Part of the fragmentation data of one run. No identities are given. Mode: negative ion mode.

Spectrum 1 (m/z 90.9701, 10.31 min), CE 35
Strong (over 20%): 74.9895, 90.9701. Medium (5 to 20%): 50.0024, 59.9661, 64.0180. Weak (up to 5%): 56.0252, 75.8890.

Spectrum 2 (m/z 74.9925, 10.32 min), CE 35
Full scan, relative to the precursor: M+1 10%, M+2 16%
Strong (over 20%): 74.9926. Weak (up to 5%): 59.9661.

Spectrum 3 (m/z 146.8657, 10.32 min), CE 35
Strong (over 20%): 146.8658. Weak (up to 5%): 51.9715, 62.9695, 65.0134, 69.0776, 69.0847, 72.0704, 80.0539, 82.0396, 105.0446, 111.1140.

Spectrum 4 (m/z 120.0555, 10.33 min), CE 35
Strong (over 20%): 120.0556. Medium (5 to 20%): 61.9871, 65.0133. Weak (up to 5%): 79.0289, 93.0081, 108.1139.

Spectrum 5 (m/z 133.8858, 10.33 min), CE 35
Strong (over 20%): 133.8860. Weak (up to 5%): 65.0133, 65.9973, 68.9808, 91.0288, 92.0127, 99.0447, 106.0398, 107.0238.

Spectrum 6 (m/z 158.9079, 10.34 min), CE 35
Strong (over 20%): 61.9871, 158.9081. Medium (5 to 20%): 115.0753, 132.0556.

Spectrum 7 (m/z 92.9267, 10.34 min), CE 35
Strong (over 20%): 92.9268. Medium (5 to 20%): 65.0133. Weak (up to 5%): 50.0359, 65.9972, 72.8988, 73.0103, 74.8772, 74.9895.

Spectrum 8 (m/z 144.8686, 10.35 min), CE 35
Strong (over 20%): 144.8687. Medium (5 to 20%): 118.0400. Weak (up to 5%): 65.0132, 65.9088, 65.9971, 66.0670, 68.9316, 72.9418, 74.9389, 77.0133, 83.0490, 101.0594, 104.0244, 125.0901.

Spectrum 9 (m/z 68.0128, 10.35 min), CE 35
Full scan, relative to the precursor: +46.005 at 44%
Strong (over 20%): 50.0024, 68.0130. Weak (up to 5%): 65.9973.

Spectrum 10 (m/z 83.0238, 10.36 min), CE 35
Strong (over 20%): 83.0238. Weak (up to 5%): 56.0004, 66.9580, 68.0004, 75.1020.

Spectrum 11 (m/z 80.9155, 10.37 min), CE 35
Strong (over 20%): 80.9156. Weak (up to 5%): 80.9639, 81.0446.

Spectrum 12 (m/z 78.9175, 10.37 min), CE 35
Strong (over 20%): 78.9176.

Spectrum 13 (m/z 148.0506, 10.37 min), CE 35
Strong (over 20%): 65.0134, 92.0495, 121.0396, 130.8877, 146.0965, 148.0506. Medium (5 to 20%): 59.9845, 65.9974, 68.9135, 68.9947, 76.8886, 105.0445, 106.0401, 126.9242.

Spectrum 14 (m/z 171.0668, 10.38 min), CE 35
Strong (over 20%): 110.9248, 112.9220, 134.8643, 136.8618, 171.0666. Medium (5 to 20%): 65.0133, 89.0131, 96.9588, 105.0446, 127.0752, 130.0400, 144.0557. Weak (up to 5%): 61.9871, 72.9418.

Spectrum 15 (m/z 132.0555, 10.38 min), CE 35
Strong (over 20%): 67.0290, 91.0290, 105.0445, 132.0557. Medium (5 to 20%): 65.0133, 81.0446.

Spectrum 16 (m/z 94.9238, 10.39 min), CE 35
Strong (over 20%): 76.9688. Medium (5 to 20%): 94.9238.

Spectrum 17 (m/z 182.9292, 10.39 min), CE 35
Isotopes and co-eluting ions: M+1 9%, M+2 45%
Strong (over 20%): 61.9871, 182.9293.

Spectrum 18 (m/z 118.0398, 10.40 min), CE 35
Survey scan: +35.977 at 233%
Strong (over 20%): 64.0181, 77.0133, 91.0290, 118.0399. Medium (5 to 20%): 65.0132, 74.0316, 110.8689.

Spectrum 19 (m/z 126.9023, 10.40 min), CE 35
Strong (over 20%): 126.9025. Weak (up to 5%): 58.9363, 64.0188, 69.0025, 81.0445.

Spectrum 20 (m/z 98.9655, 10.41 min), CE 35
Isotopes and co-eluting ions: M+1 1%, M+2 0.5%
Strong (over 20%): 55.2601, 61.8692, 70.0701, 82.1819, 91.2931, 94.6113.

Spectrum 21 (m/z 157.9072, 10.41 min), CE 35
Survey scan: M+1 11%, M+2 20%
Strong (over 20%): 61.9871, 157.9073.

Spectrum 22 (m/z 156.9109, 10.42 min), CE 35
Strong (over 20%): 61.9871, 156.9110. Medium (5 to 20%): 93.0527, 130.0400.

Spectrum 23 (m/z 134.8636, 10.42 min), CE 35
Strong (over 20%): 134.8643. Medium (5 to 20%): 75.0075. Weak (up to 5%): 65.0133, 89.0231, 99.9246.

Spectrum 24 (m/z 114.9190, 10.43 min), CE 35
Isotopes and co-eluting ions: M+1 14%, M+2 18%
Strong (over 20%): 114.9192. Weak (up to 5%): 56.0768, 69.0572, 71.0127, 71.0491, 72.0656, 72.0861, 73.0395, 83.9651, 108.9946.

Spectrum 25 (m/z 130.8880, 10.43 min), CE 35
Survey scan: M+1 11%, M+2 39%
Strong (over 20%): 130.8882. Weak (up to 5%): 131.0352.

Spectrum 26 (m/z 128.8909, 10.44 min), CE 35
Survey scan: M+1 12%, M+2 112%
Strong (over 20%): 128.8910.

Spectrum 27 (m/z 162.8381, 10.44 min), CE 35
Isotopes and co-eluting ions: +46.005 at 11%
Strong (over 20%): 162.8382. Weak (up to 5%): 82.0398, 120.0554, 121.0508, 136.0507.

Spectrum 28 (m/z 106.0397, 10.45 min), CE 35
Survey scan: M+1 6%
Strong (over 20%): 106.0398. Medium (5 to 20%): 64.0180, 65.0133. Weak (up to 5%): 59.9953.

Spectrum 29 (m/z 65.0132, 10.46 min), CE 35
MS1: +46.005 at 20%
Strong (over 20%): 65.0133. Weak (up to 5%): 64.0055, 64.9691.

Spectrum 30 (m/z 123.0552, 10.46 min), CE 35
Strong (over 20%): 65.0133, 81.0446, 82.0285, 95.0125, 123.0553. Medium (5 to 20%): 72.0230, 72.0683.

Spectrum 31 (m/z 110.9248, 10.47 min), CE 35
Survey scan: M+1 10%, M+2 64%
Strong (over 20%): 110.9249. Weak (up to 5%): 84.9683.

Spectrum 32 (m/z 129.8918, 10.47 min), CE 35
Strong (over 20%): 129.8919. Weak (up to 5%): 65.0134.

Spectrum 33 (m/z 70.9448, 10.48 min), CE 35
Strong (over 20%): 70.9449. Medium (5 to 20%): 50.7518, 56.9607, 63.6251, 64.1095, 64.7440.

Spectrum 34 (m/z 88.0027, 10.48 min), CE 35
Strong (over 20%): 88.0028. Medium (5 to 20%): 50.3342, 52.3501, 55.2574, 56.3301, 58.5371, 58.5505, 58.6168, 59.3781, 63.2376, 63.3398, 67.6277, 75.0722, 75.1983.

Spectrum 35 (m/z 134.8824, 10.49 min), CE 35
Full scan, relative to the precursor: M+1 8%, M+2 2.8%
Strong (over 20%): 134.8826. Weak (up to 5%): 75.0076, 99.9246.

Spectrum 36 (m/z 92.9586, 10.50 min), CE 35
Strong (over 20%): 65.0133, 92.9587. Medium (5 to 20%): 52.0297, 65.9973, 66.0371, 68.9674, 73.0103, 76.9282, 76.9942, 84.0901.

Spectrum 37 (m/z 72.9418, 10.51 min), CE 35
Strong (over 20%): 72.9419. Weak (up to 5%): 51.5261, 52.7223, 55.8607, 57.4688, 61.9058, 68.2797, 69.7059, 69.7482.

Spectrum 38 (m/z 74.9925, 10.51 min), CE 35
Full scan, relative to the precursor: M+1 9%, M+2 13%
Strong (over 20%): 74.9925. Weak (up to 5%): 59.9661.

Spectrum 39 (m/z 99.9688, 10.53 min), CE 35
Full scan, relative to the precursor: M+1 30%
Strong (over 20%): 58.0285, 64.0096, 70.8931, 72.9507, 91.1228, 94.9619, 98.0769.

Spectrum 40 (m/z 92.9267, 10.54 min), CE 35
Strong (over 20%): 92.9268. Medium (5 to 20%): 65.0133. Weak (up to 5%): 50.9063, 52.9489, 57.0194, 61.9227, 62.9046, 65.9972, 69.9854, 73.0103, 86.9326.

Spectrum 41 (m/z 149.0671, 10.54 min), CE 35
Strong (over 20%): 59.0126, 74.9925, 106.0397, 139.9917, 149.0672.

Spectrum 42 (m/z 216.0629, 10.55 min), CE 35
Strong (over 20%): 144.0081, 157.9074, 189.8799, 190.8762. Medium (5 to 20%): 61.9871, 68.9689, 147.0664, 155.9102, 188.8799, 189.0776. Weak (up to 5%): 66.9648, 77.8738, 205.9795.

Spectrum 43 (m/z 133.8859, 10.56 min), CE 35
Strong (over 20%): 133.8860. Weak (up to 5%): 65.0133, 91.0289, 92.0129, 107.0240.

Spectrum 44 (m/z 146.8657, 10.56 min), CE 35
Strong (over 20%): 146.8658. Weak (up to 5%): 60.0261, 65.0133, 87.0078, 105.0446, 106.0398, 119.0239, 120.0558.

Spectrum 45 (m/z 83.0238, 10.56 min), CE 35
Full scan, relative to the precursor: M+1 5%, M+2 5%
Strong (over 20%): 83.0238. Medium (5 to 20%): 82.9529.

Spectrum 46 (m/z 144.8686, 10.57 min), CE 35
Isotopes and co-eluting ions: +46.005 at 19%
Strong (over 20%): 144.8687. Medium (5 to 20%): 118.0399. Weak (up to 5%): 65.0133, 72.9420, 77.0133, 83.0489, 101.0596.

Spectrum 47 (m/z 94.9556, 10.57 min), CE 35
Strong (over 20%): 76.9688.

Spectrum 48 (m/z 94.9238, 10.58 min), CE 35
Strong (over 20%): 76.9688. Medium (5 to 20%): 94.9238.

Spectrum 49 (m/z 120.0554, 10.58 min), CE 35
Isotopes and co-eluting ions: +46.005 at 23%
Strong (over 20%): 120.0556. Medium (5 to 20%): 61.9872, 65.0133, 79.0289. Weak (up to 5%): 54.0850, 65.9920, 92.9588, 93.0082, 105.0321.

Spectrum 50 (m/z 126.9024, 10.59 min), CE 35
Strong (over 20%): 126.9025. Weak (up to 5%): 51.4896, 57.3015, 75.2491.

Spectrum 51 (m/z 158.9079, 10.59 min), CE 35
Strong (over 20%): 61.9871, 158.9080. Medium (5 to 20%): 115.0752. Weak (up to 5%): 132.0556.

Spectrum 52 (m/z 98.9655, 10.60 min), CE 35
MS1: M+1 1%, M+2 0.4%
Strong (over 20%): 52.2893, 59.6475, 60.2107, 60.2655, 64.1596, 69.3226, 72.9389, 79.7196.

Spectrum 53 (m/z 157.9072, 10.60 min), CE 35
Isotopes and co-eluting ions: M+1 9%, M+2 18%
Strong (over 20%): 61.9871, 157.9073.

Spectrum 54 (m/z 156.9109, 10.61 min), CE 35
Strong (over 20%): 61.9871, 156.9110. Medium (5 to 20%): 93.0527, 130.0400.

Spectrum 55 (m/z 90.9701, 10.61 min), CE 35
Strong (over 20%): 90.9701. Medium (5 to 20%): 50.0024, 74.9895. Weak (up to 5%): 56.0684, 59.9661, 64.0181, 75.9610, 87.8854.

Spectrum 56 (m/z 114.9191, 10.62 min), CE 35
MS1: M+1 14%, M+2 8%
Strong (over 20%): 114.9192. Weak (up to 5%): 53.0257, 60.0780, 71.0126, 71.0490, 75.8773, 105.9118.

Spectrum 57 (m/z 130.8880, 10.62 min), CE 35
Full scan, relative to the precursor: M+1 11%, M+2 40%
Strong (over 20%): 130.8882. Weak (up to 5%): 131.0351.

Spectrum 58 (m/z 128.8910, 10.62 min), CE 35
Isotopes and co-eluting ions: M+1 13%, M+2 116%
Strong (over 20%): 128.8910.

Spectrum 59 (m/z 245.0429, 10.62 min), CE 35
Strong (over 20%): 78.9578, 152.9949, 171.0056, 245.0430. Medium (5 to 20%): 96.9684, 132.8854. Weak (up to 5%): 128.8912, 186.8818.

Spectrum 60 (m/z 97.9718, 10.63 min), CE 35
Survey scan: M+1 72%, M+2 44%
Strong (over 20%): 51.5228, 51.8959, 52.5252, 56.4683, 57.8411, 61.2139, 69.2788, 95.1371, 97.9705.

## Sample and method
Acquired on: Q Exactive
Preparation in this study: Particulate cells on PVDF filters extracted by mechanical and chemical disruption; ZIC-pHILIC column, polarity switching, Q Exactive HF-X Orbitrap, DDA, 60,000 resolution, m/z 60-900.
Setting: Puget Sound seawater, 8 m depth, summer
Material: marine particulate matter on filter
Dose: 90 nM
Method: HILIC negative mode DDA
Treatment: 13C7,15N-labelled homarine
Time: 12 hours
Latitude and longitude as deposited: 48.15 N, 123.01 W
Project: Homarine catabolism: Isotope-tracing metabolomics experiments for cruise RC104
